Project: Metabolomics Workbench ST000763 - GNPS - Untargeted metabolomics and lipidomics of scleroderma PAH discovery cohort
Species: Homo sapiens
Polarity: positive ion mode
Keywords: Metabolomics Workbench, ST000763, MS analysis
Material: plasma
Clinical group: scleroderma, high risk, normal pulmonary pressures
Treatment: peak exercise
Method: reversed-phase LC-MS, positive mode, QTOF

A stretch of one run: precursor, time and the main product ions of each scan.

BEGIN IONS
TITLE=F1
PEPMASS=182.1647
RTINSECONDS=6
55.0572 48
56.0201 64
58.0678 65
84.0799 131
98.9769 114
99.0895 135
99.9762 86
101.1080 43
122.0730 47
140.0829 102
182.1637 999
END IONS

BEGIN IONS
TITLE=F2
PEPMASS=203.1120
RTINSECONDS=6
77.0378 101
82.9988 999
101.0080 423
128.9474 87
128.9595 43
143.0148 183
143.0539 595
161.0984 97
173.1099 50
186.1151 104
203.1090 218
END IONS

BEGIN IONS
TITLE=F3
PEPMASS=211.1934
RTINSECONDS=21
88.0729 344
88.1091 999
98.9802 534
127.0444 94
127.0577 110
127.0818 33
149.0535 36
151.0263 114
151.0703 108
155.0417 36
165.0416 251
169.0933 248
169.1060 38
169.1183 38
193.0800 54
END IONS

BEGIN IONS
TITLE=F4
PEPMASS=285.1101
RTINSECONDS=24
104.9872 38
120.9612 489
186.9864 49
202.9607 999
243.0999 39
END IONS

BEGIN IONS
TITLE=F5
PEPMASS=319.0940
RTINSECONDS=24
136.9394 202
138.9380 389
218.9427 94
220.9414 178
236.9161 119
274.9134 15
319.0941 999
END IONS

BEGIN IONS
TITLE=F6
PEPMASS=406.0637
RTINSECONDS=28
105.0700 27
121.0667 24
122.0686 23
172.9886 13
192.0624 69
214.0526 24
222.0199 65
253.9910 56
268.1256 24
269.1316 22
283.1072 11
284.0244 17
285.9987 13
320.0439 11
328.0107 12
346.0205 232
361.9566 18
368.0462 46
388.0584 46
388.1779 24
389.1866 225
406.0600 999
END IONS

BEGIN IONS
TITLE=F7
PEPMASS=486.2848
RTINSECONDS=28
55.0566 16
83.0868 48
100.1132 483
105.0712 39
267.1231 15
387.1812 126
484.7465 15
486.2845 999
END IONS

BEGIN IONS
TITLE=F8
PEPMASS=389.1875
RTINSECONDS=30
79.0573 20
85.0314 12
105.0697 245
106.0737 172
107.0781 54
107.0831 16
119.0487 32
121.0598 17
121.0707 18
122.0636 27
129.0511 35
136.9426 11
263.0120 32
283.1089 22
291.0751 17
306.0973 17
327.0750 12
329.1292 35
344.9797 12
345.0191 42
371.2452 31
389.1866 999
END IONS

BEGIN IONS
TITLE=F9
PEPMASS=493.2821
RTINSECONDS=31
251.0327 25
321.0167 29
364.1773 41
373.1735 129
409.1594 32
411.1560 22
411.1769 16
425.1344 205
431.1183 33
431.1481 106
476.1956 58
491.7010 59
493.2774 999
END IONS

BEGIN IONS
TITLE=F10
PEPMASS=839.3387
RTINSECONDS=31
425.1356 343
453.1664 999
839.3380 124
END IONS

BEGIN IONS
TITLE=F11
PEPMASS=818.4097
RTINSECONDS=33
119.0854 112
135.0808 31
281.1375 57
387.1802 274
404.2065 158
415.2113 999
432.2384 473
818.4104 240
END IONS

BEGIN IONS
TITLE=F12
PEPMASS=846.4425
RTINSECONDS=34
119.0852 143
135.0802 58
281.1384 124
295.1180 39
397.2012 41
415.2104 999
432.2370 499
846.4409 187
END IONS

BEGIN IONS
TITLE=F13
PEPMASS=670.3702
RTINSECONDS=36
119.0838 36
152.0600 45
165.0698 69
167.0849 940
239.1451 30
256.1683 999
415.2027 77
415.2169 78
432.2363 65
437.1880 47
438.2057 39
453.1625 44
610.1002 67
670.3745 439
END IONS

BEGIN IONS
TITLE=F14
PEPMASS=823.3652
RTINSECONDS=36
409.1602 233
437.1933 999
823.3681 273
END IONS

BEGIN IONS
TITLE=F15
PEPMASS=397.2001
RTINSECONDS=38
117.0702 26
119.0858 698
133.0633 28
171.1189 29
176.1313 21
199.1147 34
263.1289 28
397.1982 999
END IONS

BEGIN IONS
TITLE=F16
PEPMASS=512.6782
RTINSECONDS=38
81.0717 151
89.0610 143
97.0771 198
98.0969 320
119.0837 212
124.9929 123
133.0848 307
185.0127 150
283.1779 122
319.0849 238
327.2005 880
379.1057 377
415.2138 294
431.3367 118
441.3251 200
453.1597 999
458.3755 98
459.3459 440
477.3205 100
477.3582 174
495.3653 101
495.3967 237
END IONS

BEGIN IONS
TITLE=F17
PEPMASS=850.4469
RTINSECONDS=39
119.0858 170
120.0898 97
135.0796 45
136.0835 30
282.1396 48
283.1427 48
399.2066 31
415.2115 324
416.2145 706
417.2185 999
418.2202 602
419.2242 271
432.2389 134
433.2409 354
434.2412 434
435.2482 388
436.1623 41
436.2509 192
437.1917 147
438.1936 70
850.4520 803
END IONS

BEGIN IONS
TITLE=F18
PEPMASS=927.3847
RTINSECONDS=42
453.1593 124
513.1791 999
867.3598 326
927.3787 538
END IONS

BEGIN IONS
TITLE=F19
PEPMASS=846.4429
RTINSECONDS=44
119.0858 110
135.0806 37
281.1388 94
415.2104 999
432.2372 318
846.4401 130
END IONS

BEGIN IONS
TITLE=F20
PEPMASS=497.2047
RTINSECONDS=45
100.1131 85
119.0871 31
155.0184 48
229.0552 206
363.1293 278
437.1925 999
438.1985 37
497.2014 963
END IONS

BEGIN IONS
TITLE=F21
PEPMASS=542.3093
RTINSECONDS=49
100.1124 168
119.0867 50
133.0842 42
143.1589 42
147.1152 50
184.0724 119
327.1971 121
413.0493 117
425.2298 37
443.2037 55
443.2331 81
453.1643 32
469.1185 772
507.3819 41
525.1817 999
525.2490 65
525.3716 44
525.3975 57
END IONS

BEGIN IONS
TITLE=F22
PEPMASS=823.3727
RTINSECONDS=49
407.1848 32
408.1898 48
409.1712 333
437.1935 999
438.2008 63
439.2013 48
453.1699 56
455.1613 50
823.3813 525
END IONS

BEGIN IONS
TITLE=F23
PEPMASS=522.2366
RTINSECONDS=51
260.9931 47
337.0255 124
393.0868 396
437.1920 37
449.1491 999
505.2122 90
522.2404 169
END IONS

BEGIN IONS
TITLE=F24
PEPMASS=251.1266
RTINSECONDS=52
79.0535 40
105.0690 132
133.0637 999
149.0233 181
233.1112 34
251.1290 278
END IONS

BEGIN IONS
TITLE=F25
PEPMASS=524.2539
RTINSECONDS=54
331.1311 111
377.0960 64
387.1909 78
395.1010 210
433.1540 86
451.1630 999
507.2322 66
524.2576 202
END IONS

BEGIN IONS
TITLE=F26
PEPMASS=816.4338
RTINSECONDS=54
119.0833 92
133.0657 157
251.1272 782
281.1390 139
304.3022 52
367.1855 35
385.2023 451
397.1932 74
402.2272 263
415.2100 999
420.2021 34
432.2374 383
437.1935 35
439.2489 39
772.2169 31
END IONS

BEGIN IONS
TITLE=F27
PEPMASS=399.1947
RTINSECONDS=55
83.0514 65
119.0862 202
133.0623 57
175.0162 82
199.0727 54
227.0462 83
235.1460 59
256.9706 67
257.0563 31
283.1098 33
287.0673 216
338.9702 182
338.9945 32
343.1303 999
399.1965 988
END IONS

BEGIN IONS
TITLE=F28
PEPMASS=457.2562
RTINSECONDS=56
59.0632 110
59.0723 16
71.0914 7
88.0772 14
88.1114 8
100.1129 8
119.0866 58
121.0999 16
133.1017 66
135.0788 20
159.1180 20
161.1309 179
175.1093 14
337.2129 68
376.3262 22
397.1207 21
422.3397 32
422.3521 9
423.2325 9
440.2642 13
440.3329 40
457.2591 999
END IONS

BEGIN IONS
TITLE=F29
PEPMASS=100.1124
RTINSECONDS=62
53.0429 40
55.0578 999
83.0878 747
100.1147 737
END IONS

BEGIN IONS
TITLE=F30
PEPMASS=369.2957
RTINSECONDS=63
59.0644 44
98.9859 152
100.9898 41
101.1084 56
101.1129 112
102.1289 999
103.0869 50
103.1316 537
119.0858 158
133.0687 70
155.0487 107
156.0467 87
173.1033 43
183.1169 143
197.1270 46
268.1612 120
268.1822 80
278.0943 54
282.1763 68
313.1233 141
352.1783 46
369.2919 987
END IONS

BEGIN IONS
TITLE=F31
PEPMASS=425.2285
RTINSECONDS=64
118.9241 52
133.0662 59
136.9295 267
159.1154 222
169.1008 62
187.1130 129
192.9928 187
196.9525 251
244.8882 30
249.0550 182
253.0148 240
309.0705 212
309.0823 60
327.0974 35
365.0877 37
365.1403 999
END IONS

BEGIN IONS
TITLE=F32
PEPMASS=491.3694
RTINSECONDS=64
59.0563 51
59.0660 25
100.1137 99
101.1154 66
104.1113 17
136.0863 134
217.1156 97
225.1613 74
293.1765 42
409.1689 33
418.2346 101
429.0811 102
431.2411 171
431.2543 68
432.2296 205
455.3611 280
473.3614 347
491.3712 999
END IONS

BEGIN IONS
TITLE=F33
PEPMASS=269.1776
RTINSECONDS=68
80.9741 82
82.9804 32
98.9844 983
100.9887 999
155.0466 59
156.0459 104
157.0508 221
212.1131 112
213.1144 275
269.1783 509
END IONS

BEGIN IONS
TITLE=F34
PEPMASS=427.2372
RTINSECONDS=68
59.0641 241
83.0464 33
100.1122 122
119.0830 428
133.0628 52
135.0865 42
307.1107 32
427.2337 999
END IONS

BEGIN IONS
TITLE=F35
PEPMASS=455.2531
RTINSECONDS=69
59.0628 480
100.1111 22
119.0845 33
455.2538 999
END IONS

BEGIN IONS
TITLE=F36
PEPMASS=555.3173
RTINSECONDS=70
233.0927 68
289.1538 999
456.2924 139
495.1665 271
555.3251 697
END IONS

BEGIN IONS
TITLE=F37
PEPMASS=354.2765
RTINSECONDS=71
88.0762 100
88.1133 999
98.9838 49
211.1103 32
267.1714 97
354.2769 453
END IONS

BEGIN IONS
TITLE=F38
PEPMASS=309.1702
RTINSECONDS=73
84.0892 52
133.0645 999
141.0878 51
154.0965 132
159.1118 233
168.0766 74
187.1139 39
201.0886 181
207.1418 41
231.1005 833
249.1153 569
267.1416 93
268.1206 93
END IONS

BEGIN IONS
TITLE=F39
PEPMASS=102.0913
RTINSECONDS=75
58.0681 117
60.0475 999
60.0839 154
72.0826 30
74.0987 77
102.0938 917
END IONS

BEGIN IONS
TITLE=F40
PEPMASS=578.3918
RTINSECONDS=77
184.0737 133
502.3311 58
520.3395 999
578.3909 146
END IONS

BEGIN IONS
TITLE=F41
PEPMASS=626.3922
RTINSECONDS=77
104.1071 32
184.0748 81
503.1838 35
550.3329 57
564.3021 44
568.3384 999
626.3962 222
END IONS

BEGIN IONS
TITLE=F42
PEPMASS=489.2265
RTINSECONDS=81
59.0637 350
100.1128 15
105.0671 26
119.0842 24
249.1101 23
431.1714 15
489.2299 999
END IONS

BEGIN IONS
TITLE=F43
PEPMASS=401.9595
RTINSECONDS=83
59.0653 999
END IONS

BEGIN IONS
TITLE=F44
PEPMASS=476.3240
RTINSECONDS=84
74.0978 570
100.1119 29
375.1154 46
393.2299 25
431.1751 688
435.1233 73
459.2773 34
476.3175 999
END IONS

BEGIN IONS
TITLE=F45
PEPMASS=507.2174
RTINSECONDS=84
365.1925 72
366.2685 75
425.2143 999
490.1939 38
490.2336 59
507.2191 51
END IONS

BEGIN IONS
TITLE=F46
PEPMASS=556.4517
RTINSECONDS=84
133.0869 32
343.2595 46
371.2255 103
379.2876 56
391.3568 111
405.3718 50
415.2849 54
425.2119 54
467.3878 58
485.4008 56
498.3523 33
503.4106 240
521.4196 999
539.4306 339
556.4467 509
END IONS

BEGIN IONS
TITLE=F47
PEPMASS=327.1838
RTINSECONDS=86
98.9852 239
146.9186 39
152.0640 60
153.0699 47
174.9918 72
251.0060 190
267.1617 999
285.1736 86
END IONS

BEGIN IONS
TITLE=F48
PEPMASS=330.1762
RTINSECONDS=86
65.0416 38
91.0552 541
98.9887 47
111.0089 45
129.0183 164
130.0233 130
139.0029 305
140.0063 62
149.0236 999
157.0148 87
158.0204 131
185.0833 123
186.0838 123
205.0888 359
214.0853 56
218.0426 56
260.1602 46
270.1411 47
274.1006 118
289.1488 32
313.1432 979
END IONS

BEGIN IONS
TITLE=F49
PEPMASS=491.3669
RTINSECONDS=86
88.0771 53
88.1133 300
89.0812 42
89.1161 85
223.0500 12
319.0499 14
375.1123 20
403.2336 15
425.2091 21
425.2217 13
431.1711 60
473.3658 15
491.3635 999
END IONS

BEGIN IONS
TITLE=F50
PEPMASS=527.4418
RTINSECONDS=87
59.0634 219
100.1160 7
104.1050 18
125.1116 60
161.0201 9
162.9439 9
163.1079 23
219.1761 85
330.2406 26
386.2742 43
425.2294 82
426.2213 45
468.2874 8
507.3376 16
509.2846 74
527.4398 999
END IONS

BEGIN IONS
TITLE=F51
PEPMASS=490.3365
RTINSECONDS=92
88.0767 354
88.1132 999
445.1884 35
END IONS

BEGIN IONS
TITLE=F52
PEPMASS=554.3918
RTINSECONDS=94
184.0733 137
478.3279 75
496.3392 999
554.3914 131
END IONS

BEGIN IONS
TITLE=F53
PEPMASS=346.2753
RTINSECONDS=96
98.9837 165
100.1114 14
115.1213 21
161.1325 18
169.1015 18
174.9912 94
176.9850 30
176.9943 28
214.0498 15
241.1682 27
245.1429 22
251.0036 75
252.9996 140
258.0313 34
284.0217 15
284.2898 30
302.0325 61
329.0087 441
329.0854 54
346.2755 999
END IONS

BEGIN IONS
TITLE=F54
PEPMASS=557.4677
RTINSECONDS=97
89.0607 158
90.0642 32
133.0863 284
134.0894 81
177.1114 171
178.1155 71
221.1380 39
283.1723 37
284.1793 31
327.1982 39
328.2059 39
371.2280 771
372.2312 999
498.3486 33
499.3489 146
504.4141 108
522.4234 306
526.3035 44
540.4222 343
END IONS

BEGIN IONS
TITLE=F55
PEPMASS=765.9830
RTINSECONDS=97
104.1084 37
459.2476 281
518.3197 999
765.9851 249
END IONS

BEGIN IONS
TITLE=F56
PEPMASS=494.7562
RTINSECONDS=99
88.1138 734
183.0452 185
228.9966 207
435.1663 999
477.3869 75
END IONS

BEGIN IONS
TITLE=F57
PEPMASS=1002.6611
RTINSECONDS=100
104.1049 25
184.0682 7
459.2388 7
459.2549 8
478.3218 14
496.3362 80
497.3285 12
518.3183 153
519.3233 26
522.3484 45
523.3719 7
534.2969 104
544.3373 48
545.3264 25
598.2572 9
616.1663 13
839.4049 13
941.4998 27
991.6506 11
991.7050 6
999.4573 10
1002.6508 999
END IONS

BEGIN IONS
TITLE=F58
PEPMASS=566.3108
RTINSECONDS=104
100.1141 345
119.0833 703
133.0640 578
195.0400 86
235.1503 308
236.1538 95
238.1635 95
279.1250 330
295.1231 159
297.1295 380
307.1078 81
325.1290 593
415.2103 236
429.1838 80
463.2180 999
465.1809 447
521.2404 209
522.3542 159
531.4472 142
549.2711 419
549.2901 631
549.3131 109
END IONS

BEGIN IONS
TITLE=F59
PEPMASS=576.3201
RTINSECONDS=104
100.1121 128
165.0301 43
183.0416 114
229.0014 305
379.1069 106
435.1673 920
477.2156 965
559.2989 74
576.3201 999
END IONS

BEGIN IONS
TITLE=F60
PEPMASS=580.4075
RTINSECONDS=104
184.0724 107
504.3440 63
522.3550 999
580.4042 175
END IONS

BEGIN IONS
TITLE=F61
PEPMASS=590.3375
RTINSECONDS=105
100.1122 60
165.0314 30
183.0411 85
229.0021 255
379.1060 91
435.1689 999
491.2312 454
590.3347 732
END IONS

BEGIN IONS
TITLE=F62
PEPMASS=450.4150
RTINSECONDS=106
59.0638 43
83.0873 31
88.0779 114
88.1127 635
100.1164 160
222.1268 67
239.1494 35
244.9949 88
266.1149 55
351.1984 63
377.0933 66
387.3288 44
414.3607 69
415.3245 299
433.1561 999
433.2040 94
433.2384 47
433.3292 188
450.4155 959
END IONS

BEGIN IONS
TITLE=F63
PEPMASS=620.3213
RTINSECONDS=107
100.1131 19
104.1077 27
184.0740 113
195.0448 11
213.0549 29
259.0129 62
321.2119 15
409.1100 29
409.1306 10
445.2020 25
457.2056 24
465.1816 249
501.2303 37
504.2768 47
521.2338 48
521.2595 11
522.3730 9
560.3049 85
620.3214 999
END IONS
